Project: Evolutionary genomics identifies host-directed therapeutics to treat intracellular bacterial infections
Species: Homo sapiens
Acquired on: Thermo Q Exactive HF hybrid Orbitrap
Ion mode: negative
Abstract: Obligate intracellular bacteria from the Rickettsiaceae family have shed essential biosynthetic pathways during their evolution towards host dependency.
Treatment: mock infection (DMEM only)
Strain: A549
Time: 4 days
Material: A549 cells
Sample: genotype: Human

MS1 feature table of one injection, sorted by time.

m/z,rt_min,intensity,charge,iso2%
861.5499,5.76,1.7e5,1,28
810.5303,5.76,1.6e5,1,-
61.9883,5.76,1.2e6,-,-
786.5300,5.79,3.4e5,1,-
61.9882,5.79,1.1e6,-,-
311.1402,5.79,1.6e5,1,-
452.2785,5.79,1.5e5,1,-
788.5455,5.79,7.2e5,1,12
90.9871,5.80,1.8e5,-,-
885.5509,5.82,1.1e6,1,-
887.5659,5.82,1.0e6,1,14
760.5143,5.82,9.4e5,1,10
883.5355,5.82,2.5e5,1,-
438.2991,5.82,1.1e5,1,-
61.9883,5.84,1.1e6,-,-
859.5349,5.85,3.4e5,1,-
732.4830,5.85,2.8e5,1,10
300.0774,5.85,2.2e5,-,-
857.5197,5.85,1.5e5,1,-
861.5504,5.86,3.7e5,1,-
126.8808,5.87,1.0e5,-,-
61.9882,5.87,1.2e6,-,-
863.5631,5.88,1.1e5,1,-
833.5197,5.90,2.7e5,1,-
126.8809,5.90,1.6e5,-,-
835.5341,5.91,1.7e5,1,-
259.8161,5.91,1.6e5,-,-
61.9882,5.92,1.2e6,-,-
257.8192,5.93,4.7e5,-,-
197.8079,5.93,3.0e5,-,-
199.8049,5.93,1.5e5,-,-
255.8222,5.94,4.8e5,-,-
195.8108,5.94,2.4e5,-,-
90.9881,5.94,2.2e5,-,-
96.9696,5.95,3.4e5,-,-
315.8334,5.95,1.4e5,-,-
126.8809,5.95,2.3e5,-,-
273.1457,5.95,1.2e5,1,-
61.9883,5.97,1.2e6,-,-
87.0088,5.97,6.0e5,-,-
160.8042,5.97,1.0e5,-,-
173.0454,5.97,2.9e5,-,-
214.8799,5.99,1.2e5,-,-
126.8809,6.03,2.6e5,-,-
87.0088,6.03,6.0e5,-,-
148.0073,6.03,2.3e5,-,-
316.1667,6.03,1.6e5,1,-
160.8791,6.05,1.1e5,-,-
311.1590,6.05,1.3e5,1,-
279.1481,6.06,2.2e5,1,32
116.9285,6.06,5.3e5,-,-
94.9808,6.06,1.6e5,-,-
343.0962,6.06,1.3e5,1,-
143.8650,6.07,1.1e5,-,-
119.0540,6.08,1.6e5,-,-
240.9109,6.09,2.0e5,-,-
160.8038,6.09,1.2e5,-,-
126.8809,6.10,2.7e5,-,-
166.8331,6.10,2.4e5,-,-
191.8551,6.10,1.7e5,-,-
160.8807,6.10,1.1e5,-,-
317.8303,6.10,1.0e5,-,-
263.1401,6.13,1.8e5,-,-
126.8809,6.14,2.8e5,-,-
128.9595,6.14,1.7e5,-,-
185.8656,6.14,1.1e5,-,-
128.8780,6.15,1.8e5,-,-
102.9568,6.15,1.7e5,-,-
96.9696,6.15,4.2e5,-,-
172.8678,6.15,3.4e5,-,-
140.9860,6.15,2.9e5,-,-
102.9487,6.15,2.0e5,-,-
92.9280,6.15,1.2e5,-,-
189.8580,6.16,1.1e6,-,-
170.8708,6.16,5.2e5,-,-
136.9097,6.16,1.8e5,-,-
258.9158,6.16,1.8e5,-,-
87.0088,6.16,5.5e5,-,-
158.8467,6.16,4.5e5,-,-
182.8965,6.16,1.6e5,-,-
126.8809,6.17,2.7e5,-,-
161.8424,6.17,1.7e5,-,-
141.8679,6.17,1.7e5,-,-
386.8413,6.17,1.5e5,-,-
173.0040,6.17,1.4e5,-,-
146.9386,6.17,9.5e5,-,-
180.8996,6.17,4.6e5,-,-
146.9659,6.17,1.5e5,-,-
165.0224,6.18,2.7e5,-,-
188.9331,6.18,1.4e5,-,-
61.9882,6.18,1.1e6,-,-
512.2726,6.20,2.4e5,1,-
90.9870,6.20,1.8e5,-,-
277.1557,6.20,9.9e5,1,-
316.1666,6.20,1.9e5,1,-
171.0330,6.20,1.3e5,-,-
181.0618,6.21,1.0e6,1,-
227.0673,6.21,1.9e5,-,-
449.1429,6.22,2.8e5,1,-
161.0455,6.23,1.0e6,1,-
90.9881,6.23,2.2e5,-,-
439.1140,6.23,2.2e5,1,31
351.1439,6.23,1.7e5,-,-
403.1372,6.23,1.5e5,1,-
61.9882,6.25,1.0e6,-,-
135.0308,6.25,1.7e5,-,-
381.0665,6.25,1.6e5,-,-
126.9049,6.25,6.3e5,-,-
269.0785,6.25,1.2e5,-,-
267.1552,6.25,1.2e5,-,-
266.9897,6.26,1.0e5,-,-
557.1363,6.26,1.1e5,-,-
330.0692,6.27,6.0e5,-,-
135.0310,6.27,1.9e5,-,-
325.0321,6.27,1.5e5,-,-
61.9882,6.28,9.1e5,-,-
256.0988,6.28,2.1e5,-,-
303.0502,6.30,1.3e6,1,31
535.1546,6.30,5.0e5,1,-
335.0611,6.30,4.0e5,1,-
413.0039,6.30,3.5e5,-,-
90.9872,6.30,1.9e5,-,-
348.1929,6.30,1.6e5,1,-
402.9749,6.30,1.3e5,1,-
66.7688,6.30,1.0e5,-,-
140.9860,6.33,2.7e5,-,-
170.9968,6.33,2.6e5,-,-
571.1313,6.33,2.4e5,-,-
261.1278,6.33,2.1e5,-,-
262.1298,6.33,1.3e5,-,-
899.5066,6.33,1.1e5,-,-
268.0706,6.33,1.0e5,-,-
499.1255,6.34,1.7e5,1,-
365.0505,6.34,1.3e5,-,-
61.9882,6.35,1.2e6,-,-
314.2085,6.35,1.4e5,-,-
121.0294,6.36,5.5e5,1,-
433.1002,6.36,1.5e5,-,-
126.8809,6.36,1.4e5,-,-
195.8109,6.36,1.2e5,-,-
290.8921,6.36,5.5e5,1,58
578.3470,6.36,1.2e5,1,-
141.8679,6.36,1.2e5,-,-
160.8042,6.36,1.0e5,-,-
310.9497,6.36,1.0e5,-,-
538.3154,6.37,1.2e5,1,-
546.2840,6.37,1.1e5,-,-
233.0068,6.37,1.0e5,-,-
187.8609,6.39,1.2e6,1,61
197.8079,6.39,1.4e5,-,-
191.8551,6.39,1.3e5,-,-
544.2680,6.39,2.2e5,1,-
295.1121,6.39,1.2e5,-,-
649.3366,6.41,1.6e5,1,-
163.8394,6.41,1.3e5,-,-
550.3156,6.42,1.1e5,-,-
61.9882,6.43,1.2e6,-,-
520.2683,6.43,2.7e5,1,-
635.3212,6.43,1.8e5,1,11
299.0318,6.43,1.7e5,-,-
330.9694,6.43,1.6e5,-,-
647.3211,6.43,1.1e5,1,-
645.3051,6.43,1.1e5,1,-
302.9911,6.43,1.1e5,-,-
315.0811,6.44,1.5e5,-,-
237.0647,6.45,8.3e5,1,35
289.0864,6.45,2.1e5,1,-
69.0349,6.45,1.3e5,-,-
317.0066,6.45,1.3e5,-,-
185.0567,6.45,1.3e6,1,-
61.9882,6.45,1.1e6,-,-
264.0837,6.45,6.8e5,-,-
197.0567,6.45,3.1e5,1,-
267.0211,6.45,2.0e5,1,35
624.2250,6.45,1.0e5,1,-
187.9417,6.46,2.5e5,-,-
232.9312,6.46,2.1e5,-,-
229.9371,6.46,1.0e5,-,-
510.3202,6.46,1.7e5,1,-
123.0563,6.46,9.7e4,-,-
494.2527,6.47,1.1e6,1,-
607.2895,6.48,2.0e5,1,-
597.3051,6.49,1.3e6,1,-
255.8222,6.50,6.7e5,-,-
257.8192,6.50,6.2e5,-,-
126.8808,6.50,1.7e5,-,-
187.8609,6.50,1.3e6,1,61
496.2685,6.50,9.4e5,1,4
595.2894,6.50,6.0e5,1,-
158.8466,6.50,4.9e5,-,-
166.8331,6.50,2.4e5,-,-
259.8161,6.50,2.2e5,-,-
197.8079,6.50,2.0e5,-,-
315.8333,6.50,1.9e5,1,68
625.3367,6.50,1.7e5,1,-
161.8424,6.50,1.6e5,-,-
195.8108,6.50,1.5e5,-,-
191.8551,6.50,1.3e5,-,-
141.8679,6.50,1.2e5,-,-
61.9882,6.52,1.1e6,-,-
593.2737,6.52,4.0e5,1,-
265.1324,6.53,2.7e5,-,-
285.0004,6.53,1.7e5,-,-
292.1515,6.53,1.0e5,-,-
66.5921,6.54,2.9e5,-,-
66.5933,6.54,1.8e5,-,-
667.3086,6.54,1.6e5,1,-
149.8302,6.54,1.1e5,-,-
699.2460,6.54,1.1e5,1,-
585.3053,6.56,1.3e5,1,-
569.2736,6.57,4.4e5,1,-
165.0224,6.57,1.9e5,-,-
263.1401,6.57,1.0e6,1,-
126.8808,6.57,2.0e5,-,-
261.1278,6.58,2.4e5,1,-
299.1168,6.58,1.1e5,-,-
190.0178,6.59,1.2e5,-,-
170.8707,6.61,5.2e5,-,-
180.8995,6.61,3.2e5,-,-
172.8677,6.61,2.9e5,-,-
126.8809,6.61,2.6e5,-,-
136.9097,6.61,1.3e5,-,-
187.8609,6.61,9.3e5,-,-
128.8780,6.61,1.4e5,-,-
267.8478,6.61,9.8e4,-,-
297.8690,6.62,7.7e5,-,-
299.8660,6.62,7.6e5,-,-
261.8923,6.62,4.5e5,-,-
215.8683,6.62,4.0e5,-,-
263.8893,6.62,3.3e5,-,-
301.8628,6.62,2.6e5,-,-
217.8652,6.62,1.9e5,-,-
265.8509,6.62,1.8e5,-,-
209.8336,6.63,9.1e5,-,-
179.8402,6.63,5.7e5,-,-
196.8113,6.63,5.1e5,-,-
181.8374,6.63,5.1e5,-,-
125.8728,6.63,2.2e5,-,-
203.7990,6.63,2.1e5,-,-
203.8441,6.63,1.9e5,-,-
154.9280,6.63,1.8e5,-,-
150.8866,6.63,1.6e5,-,-
163.8467,6.63,1.5e5,-,-
127.8700,6.63,1.1e5,-,-
267.1294,6.63,1.1e5,-,-
183.8343,6.63,1.1e5,-,-
163.8394,6.64,9.8e5,-,-
198.8082,6.64,6.5e5,-,-
256.8219,6.64,6.3e5,-,-
293.1507,6.64,5.3e5,1,-
327.1350,6.64,4.9e5,1,-
329.1273,6.64,3.8e5,-,-
265.1324,6.64,3.5e5,-,-
363.1117,6.64,3.5e5,-,-
159.8452,6.64,3.0e5,-,-
311.1183,6.64,2.6e5,-,-
221.8423,6.64,2.4e5,-,-
221.9027,6.64,2.4e5,-,-
260.8158,6.64,2.1e5,-,-
152.8834,6.64,1.6e5,-,-
108.9018,6.64,1.3e5,-,-
267.0809,6.64,1.2e5,-,-
110.8989,6.64,1.1e5,-,-
365.1085,6.64,1.1e5,-,-
299.1163,6.64,1.0e5,-,-
132.9462,6.64,1.1e6,-,-
166.8329,6.64,1.1e6,1,11
161.8423,6.64,1.0e6,-,-
258.8188,6.64,6.2e5,-,-
253.8267,6.64,5.8e5,-,-
219.8452,6.64,4.6e5,-,-
134.9433,6.64,3.8e5,-,-
261.8131,6.64,3.8e5,-,-
174.8395,6.64,3.3e5,-,-
261.1276,6.64,2.7e5,-,-
165.8362,6.64,2.5e5,-,-
78.9590,6.64,2.1e5,-,-
219.0444,6.64,2.0e5,-,-
184.9855,6.64,1.3e5,-,-
400.1643,6.64,1.3e5,-,-
297.1044,6.64,1.2e5,-,-
331.1242,6.64,1.0e5,-,-
63.9559,6.64,1.0e5,-,-
255.0212,6.64,9.9e4,-,-
172.8423,6.65,3.8e5,-,-
210.9313,6.65,2.1e5,-,-
315.8333,6.65,2.0e5,-,-
317.8302,6.65,1.5e5,-,-
176.8365,6.65,1.3e5,-,-
191.0196,6.65,1.2e5,-,-
169.8339,6.65,1.0e5,-,-
136.8630,6.67,7.0e5,-,-
208.9346,6.67,3.4e5,-,-
644.3425,6.67,2.4e5,1,-
174.9467,6.67,1.5e5,-,-
138.8600,6.67,1.3e5,-,-
160.8355,6.69,1.2e5,-,-
89.0244,6.71,1.1e6,-,-
285.0317,6.71,5.2e5,-,-
160.8037,6.71,2.5e5,-,-
102.9568,6.71,1.7e5,-,-
630.3264,6.71,1.6e5,-,-
249.0550,6.72,7.2e5,1,-
287.0285,6.72,1.7e5,-,-
115.9206,6.73,7.6e5,-,-
213.8797,6.74,1.6e5,-,-
116.9284,6.75,6.9e5,-,-
663.2925,6.76,3.0e5,1,-
163.8972,6.76,1.2e5,-,-
70.9460,6.76,1.0e6,-,-
154.8687,6.76,6.0e5,1,-
132.9000,6.76,3.9e5,-,-
151.8740,6.76,2.7e5,-,-
142.9727,6.77,6.6e5,-,-
356.9830,6.79,2.0e5,-,-
462.9894,6.79,1.8e5,-,-
194.9057,6.79,1.5e5,-,-
411.9831,6.79,9.9e4,-,-
144.9233,6.79,9.5e5,-,-
140.9757,6.79,9.4e5,-,-
72.9431,6.79,9.1e5,-,-
195.9760,6.79,8.2e5,-,-
87.9726,6.79,7.5e5,-,-
157.8626,6.79,6.3e5,-,-
174.8287,6.79,5.9e5,-,-
193.9789,6.79,5.7e5,-,-
89.9696,6.79,5.3e5,-,-
132.9001,6.79,5.2e5,-,-
99.9258,6.79,4.7e5,-,-
156.8656,6.79,4.0e5,-,-
197.9730,6.79,3.8e5,-,-
301.9824,6.79,2.9e5,-,-
150.8894,6.79,2.9e5,-,-
248.9793,6.79,2.6e5,-,-
116.9208,6.79,2.6e5,-,-
123.9491,6.79,2.5e5,-,-
125.9462,6.79,2.3e5,-,-
303.9795,6.79,2.1e5,-,-
354.9856,6.79,2.0e5,-,-
133.9235,6.79,1.9e5,-,-
329.4828,6.79,1.9e5,-,-
330.4812,6.79,1.8e5,-,-
176.8259,6.79,1.8e5,-,-
328.4843,6.79,1.7e5,-,-
74.9401,6.79,1.6e5,-,-
250.9762,6.79,1.6e5,-,-
246.9821,6.79,1.4e5,-,-
355.9845,6.79,1.4e5,-,-
106.9227,6.79,1.3e5,-,-
117.9285,6.79,1.3e5,-,-
299.9855,6.79,1.3e5,-,-
152.8866,6.79,1.3e5,-,-
464.9861,6.79,1.3e5,-,-
409.9864,6.79,1.3e5,-,-
407.9889,6.79,1.2e5,-,-
108.9197,6.79,1.2e5,-,-
460.9924,6.79,1.1e5,-,-
145.9235,6.79,1.1e5,-,-
305.9765,6.79,1.1e5,-,-
327.4855,6.79,1.0e5,-,-
113.9261,6.79,1.0e5,-,-
408.9873,6.79,1.0e5,-,-
160.8347,6.79,9.9e4,-,-
116.9284,6.80,1.1e6,-,-
101.9337,6.80,1.4e5,-,-
358.9796,6.80,9.7e4,-,-
100.9336,6.81,1.2e6,-,-
515.9927,6.81,9.9e4,-,-
134.9223,6.83,1.5e5,-,-
110.9211,6.85,6.0e5,-,-
82.9855,6.86,1.2e5,-,-
324.9089,6.87,1.4e5,-,-
144.8785,6.88,7.0e5,-,-
146.8755,6.88,7.0e5,-,-
237.8348,6.88,6.3e5,-,-
235.8376,6.88,4.4e5,-,-
214.9084,6.88,3.3e5,-,-
148.8727,6.88,3.3e5,-,-
130.9575,6.88,1.8e5,-,-
343.8409,6.88,1.8e5,-,-
269.9086,6.88,1.6e5,-,-
271.9057,6.88,1.2e5,-,-
483.9186,6.88,1.2e5,-,-
288.8410,6.88,1.1e5,-,-
504.8481,6.88,1.1e5,-,-
430.9155,6.88,1.1e5,-,-
165.8992,6.88,1.0e5,-,-
188.8262,6.88,5.1e5,-,-
406.6292,6.88,4.0e5,-,-
408.6265,6.88,3.7e5,-,-
163.9022,6.88,2.4e5,-,-
161.9051,6.88,2.4e5,-,-
404.6322,6.88,1.6e5,-,-
398.8414,6.88,1.5e5,-,-
484.5565,6.88,1.4e5,-,-
345.8382,6.88,1.3e5,-,-
292.8351,6.88,1.1e5,-,-
267.9116,6.88,1.0e5,-,-
330.6996,6.89,7.8e5,-,-
262.7588,6.89,6.3e5,-,-
